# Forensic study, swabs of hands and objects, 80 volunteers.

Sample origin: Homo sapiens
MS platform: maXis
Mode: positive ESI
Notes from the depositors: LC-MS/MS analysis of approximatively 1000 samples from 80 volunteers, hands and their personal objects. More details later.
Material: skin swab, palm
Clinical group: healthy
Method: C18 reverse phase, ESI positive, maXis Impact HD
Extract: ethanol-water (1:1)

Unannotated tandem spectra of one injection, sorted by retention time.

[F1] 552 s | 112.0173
- top: 97.012 101.013 110.014
- high: 109.019

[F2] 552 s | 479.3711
- top: 479.370
- high: 93.070 132.105 156.065 172.144 179.077 184.891 185.162 199.029 200.169 201.163 225.212 249.152 301.240 310.102 312.055 350.306 363.169 395.217 413.278 451.365 465.393 477.384
- mid: 137.012 140.068 177.090 189.017 220.916 299.187 341.871 342.879 433.354 435.339 435.380 436.372 476.399

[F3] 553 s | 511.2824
- top: 142.937
- high: 143.939 252.268 309.816 373.420 469.327 470.342 475.443 489.182 508.315 509.383 511.286
- mid: 143.013 156.130 160.950 197.071 213.110 242.921 250.874 298.826 336.800 337.928 359.806 364.778 370.319 381.791 396.959 408.789 409.822 426.796 443.314 471.323 488.321 505.286 509.436 509.571

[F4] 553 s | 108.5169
- top: 91.567 98.513 108.518
- high: 102.829

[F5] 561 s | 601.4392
- top: 317.169 411.362 601.443
- high: 412.366
- mid: 157.105 171.053 171.113 182.053 199.178 227.195 232.129 261.122 282.185 284.809 292.119 318.177 395.384 401.331 411.400 413.375 417.293 427.219 477.400 499.160 531.310 599.273 599.461 599.877

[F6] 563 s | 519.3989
- top: 263.161 519.401
- high: 264.166 516.395
- mid: 133.085 137.054 151.116 171.144 179.136 182.972 195.953 216.915 217.124 226.946 239.230 239.258 270.883 302.988 310.056 334.948 341.213 343.770 346.828 365.305 383.178 405.839 447.374 449.108 451.238 484.396 486.411 487.556 495.245 516.549 516.852 517.369

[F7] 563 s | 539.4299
- top: 250.250 522.484 539.426
- high: 119.084 158.962 173.139 177.128 178.121 200.239 240.240 251.252 253.149 264.272 268.966 269.256 272.262 295.140 322.796 325.208 327.895 337.818 414.370 427.971 483.146 492.494 496.387 500.355 504.491 506.478 523.482 523.513 537.271
- mid: 175.015 195.144 370.969 402.466

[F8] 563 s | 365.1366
- top: 365.131
- high: 126.057 158.956 159.963 163.071 173.134 194.007 213.170 221.079 221.144 226.939 238.214 238.969 240.224 263.220 264.977 280.185 294.938 319.064 319.292 322.307 323.236 324.320 332.725 333.168 349.191 363.241
- mid: 133.101 246.245 272.020 272.896 311.283 320.856 333.916 363.211

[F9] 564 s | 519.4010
- top: 263.159 519.400
- high: 264.163
- mid: 123.109 130.157 135.115 152.115 190.919 197.012 201.048 216.921 226.955 234.927 239.252 243.018 250.254 259.147 264.052 298.981 315.114 326.903 353.917 362.980 375.193 383.907 389.057 437.765 449.373 474.356 476.436 483.273 516.362 516.889 517.287 517.350 517.387

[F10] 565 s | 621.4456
- top: 619.456 621.453
- high: 87.045 95.085 149.092 158.964 164.917 190.911 191.059 195.099 200.952 210.071 221.132 223.147 228.933 280.991 284.923 285.051 287.173 315.008 315.211 317.276 319.312 324.958 331.208 332.820 365.104 368.000 414.318 449.981 476.250 481.278 529.355 540.870 562.489 618.415

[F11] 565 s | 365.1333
- top: 80.947 90.975 107.067 197.001 258.207 279.879 299.858 319.296 320.871 322.354 347.314
- high: 82.948 115.081 132.989 151.150 158.965 216.004 217.039 226.955 240.175 297.179 297.879 335.178 344.172 363.192
- mid: 99.116 356.837

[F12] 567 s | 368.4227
- top: 158.964 268.269 324.326
- high: 111.119 135.881 145.114 167.096 233.030 234.888 242.913 254.880 259.057 267.270 283.061 286.170 301.219 302.065 303.013 309.228 320.853 324.227 325.187 326.878 330.055 351.200 352.098 352.140 353.203
- mid: 226.219 281.111

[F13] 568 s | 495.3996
- top: 495.402
- high: 127.151 132.986 173.111 175.031 181.957 188.155 211.869 218.803 225.222 226.946 250.104 263.811 279.793 284.823 291.810 293.020 301.178 312.818 325.140 355.805 380.824 381.329 401.829 415.127 423.357 426.788 429.329 430.059 430.925 466.775 471.110 474.516 487.798 493.203 493.401

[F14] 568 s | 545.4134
- top: 233.115 545.417
- high: 96.923 113.056 117.088 135.002 196.065 217.951 219.024 226.949 234.108 235.134 237.227 243.939 263.161 263.233 264.160 265.161 266.137 279.238 281.138 286.277 300.968 307.894 340.249 367.101 396.978 428.728 428.984 452.261 461.290 474.967 485.367 543.395 543.491 543.907

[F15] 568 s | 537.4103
- top: 537.413
- mid: 95.085 113.053 121.099 172.108 174.868 203.051 211.129 226.934 231.920 243.139 246.801 252.887 265.137 271.158 271.247 309.679 322.793 323.919 331.064 331.187 336.791 343.822 379.208 404.898 407.255 414.160 433.268 453.785 471.343 487.368 489.812 525.270 534.422 534.481 535.442

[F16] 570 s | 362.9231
- top: 90.978 151.004 158.968 207.113 226.951 228.963 250.821 295.103 310.929 320.305
- high: 133.087 244.912 252.818 308.117 361.229 361.357
- mid: 138.969 299.074

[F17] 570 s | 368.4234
- top: 368.421
- mid: 168.035 179.083 184.885 191.034 200.867 200.991 201.158 208.871 230.147 239.197 252.843 268.263 277.178 301.212 322.315 324.325 325.327 337.336 366.126 366.181
- low: 153.055 286.832 322.290 347.866 366.229

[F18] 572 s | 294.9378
- top: 158.959 226.950
- high: 90.978 101.980 123.058 151.938 168.030 219.133 255.165 255.890 260.076 277.106 279.231 293.182
- low: 236.050

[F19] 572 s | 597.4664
- top: 597.468
- high: 117.092 158.961 159.107 166.129 175.133 219.916 277.235 280.252 290.270 327.316 351.215 356.934 395.894 475.395 510.931 587.395 592.600 595.453
- mid: 157.098 181.954 200.960 206.130 217.124 226.946 243.148 267.244 298.266 327.007 327.230 329.167 348.291 429.432 457.383 466.818 518.395

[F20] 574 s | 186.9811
- top: 101.964 119.977 141.982 145.950 162.971 163.966 181.975
- high: 96.055 118.963 120.976 128.976 129.969 142.987 146.959 158.114 164.116 164.968 169.081 170.114 180.982

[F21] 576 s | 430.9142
- top: 226.948 429.328
- high: 90.978 104.006 158.964 186.965 210.091 216.929 227.957 229.012 231.047 234.882 258.005 294.932 296.872 298.274 311.301 315.955 362.000 362.924 366.123 371.150 384.359 429.235 429.242
- mid: 102.912 156.996 161.100 184.981 219.003 261.064 295.086 389.454

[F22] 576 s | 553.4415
- top: 553.439
- high: 90.979 151.148 299.349 313.191 417.046 419.025 528.981 550.616 550.688 551.379
- mid: 132.991 156.991 216.916 251.042 264.257 264.972 279.205 288.951 298.885 341.093 352.969 420.895 424.078 463.303 465.360 494.765 497.288 504.112 526.274 529.466 536.976 538.022 550.437 551.451 551.632

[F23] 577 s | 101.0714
- top: 101.073
- high: 100.003 100.941 101.041

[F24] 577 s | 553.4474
- top: 553.447
- high: 103.951 138.132 142.937 158.967 168.142 199.959 214.896 223.127 227.198 228.810 246.849 252.261 255.153 264.265 282.273 285.280 489.812 511.288 518.501 529.998 536.509 550.503 551.333 551.414 551.478 551.620
- mid: 90.978 165.129 190.115 218.918 337.118 339.312 340.323 419.217 499.339

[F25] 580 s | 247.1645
- top: 124.084
- high: 80.949 93.962 97.104 117.974 135.967 148.084 169.086 188.985 189.119 190.156 196.990 204.123 206.134 206.973 207.142
- mid: 125.089

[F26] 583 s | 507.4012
- top: 287.173 469.395 507.396
- high: 96.923 113.127 153.026 171.138 173.069 180.090 226.961 235.031 243.083 249.145 255.248 270.988 298.929 362.007 369.993 371.869 372.003 373.231 374.888 435.762 469.357 469.958 470.376 471.278 487.683 495.847 504.101 504.343 505.432
- mid: 172.118 267.098 307.249 390.466

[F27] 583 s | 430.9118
- top: 226.950
- high: 90.976 125.055 132.984 158.963 165.098 216.919 219.948 221.070 229.074 252.874 294.942 295.099 298.276 299.159 301.209 309.287 330.973 365.133 371.153 428.288 429.310
- mid: 131.131 193.899 227.956 228.112 253.061 293.203 297.227 362.904 383.046 428.316 429.366

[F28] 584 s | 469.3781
- top: 287.168 466.539 467.549 469.377
- high: 154.117 167.183 172.121 175.117 198.849 200.957 226.961 258.028 267.101 283.218 286.042 288.184 318.195 320.864 353.839 355.160 393.713 401.168 413.343 432.833 451.268 451.365 467.187 467.237 467.378
- mid: 194.958 205.093 234.044 243.939 400.790 401.251

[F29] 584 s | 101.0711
- top: 101.072
- high: 100.508

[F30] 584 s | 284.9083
- top: 80.950 86.098 148.939 163.076 207.179 212.872 215.888 218.917 221.120 230.874 233.900 238.865 240.230 242.293 243.880 251.965 258.887 260.893 261.895 263.898 279.759 279.899 281.908 282.843 283.168 284.910
- high: 168.053 216.922 241.137 251.142 269.110 269.214 280.784

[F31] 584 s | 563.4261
- top: 563.421
- high: 103.075 158.959 177.006 181.954 191.100 226.964 249.145 265.113 275.698 282.272 309.168 326.874 430.937 430.978 521.341 522.749 537.537 561.421 561.451
- mid: 123.040 174.096 227.198 250.154 278.182 300.044 310.834 430.904 435.285 440.013 498.085 507.414 539.848 545.503 548.464 560.370

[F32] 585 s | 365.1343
- top: 365.136
- high: 90.974 123.040 158.959 177.091 196.109 221.916 226.949 227.960 229.086 240.021 262.218 295.062 301.986 349.277 363.120 363.182
- mid: 159.984 187.036 216.925 220.282 254.880 256.883 260.133 294.857 296.864 299.070 304.135 319.225 329.200 333.052 347.307 349.204 359.900

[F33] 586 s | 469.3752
- top: 469.378
- high: 466.541 467.539
- mid: 111.115 134.993 147.019 157.006 158.957 172.118 180.103 180.146 214.051 242.142 245.214 262.856 265.191 268.979 271.958 275.114 287.178 287.216 316.163 340.109 343.118 358.770 381.313 407.163 423.083 432.131 451.370 452.828 467.258 467.366

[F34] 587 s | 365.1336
- top: 158.968 226.953 365.135
- high: 97.096 159.959 167.142 184.886 209.078 211.150 241.820 295.157 298.844 299.184 306.100 317.175 322.322 334.098 347.303 348.263 361.773 363.139 363.211
- mid: 299.972 307.266

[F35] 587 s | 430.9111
- top: 90.976 226.952
- high: 104.987 107.085 125.093 141.129 158.961 165.083 224.864 229.011 233.084 267.001 312.280 362.923 373.213 385.849 389.273 392.094 428.313 429.326 429.363
- mid: 164.182 202.123 227.942 253.878 261.051 287.142 315.965 397.311

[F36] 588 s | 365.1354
- top: 226.950 365.137
- high: 80.950 90.972 91.978 137.056 158.965 163.079 168.048 179.115 184.877 184.892 190.905 209.012 226.067 228.795 228.970 252.878 262.215 298.861 307.141 320.134 324.034 346.204 347.318 350.262 363.135 363.306
- mid: 83.046 129.987 179.040 186.984 208.983 347.192 352.218 363.253

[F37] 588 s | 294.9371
- top: 90.975 158.964 226.955
- high: 90.999 155.859 158.989 159.966 176.966 197.087 206.973 227.965 233.087 238.134 275.338
- mid: 127.991

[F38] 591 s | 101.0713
- top: 101.070

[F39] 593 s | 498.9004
- top: 226.948 482.753
- high: 90.972 142.091 148.934 158.962 159.142 176.974 181.118 182.896 201.019 207.205 221.919 223.165 227.956 228.957 243.933 254.251 265.139 294.939 316.948 320.865 354.205 362.923 363.927 365.130 430.912 431.061 431.214 450.778 450.909 455.348 480.523 496.312 496.368
- mid: 497.367

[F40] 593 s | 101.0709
- top: 101.071
- high: 97.902
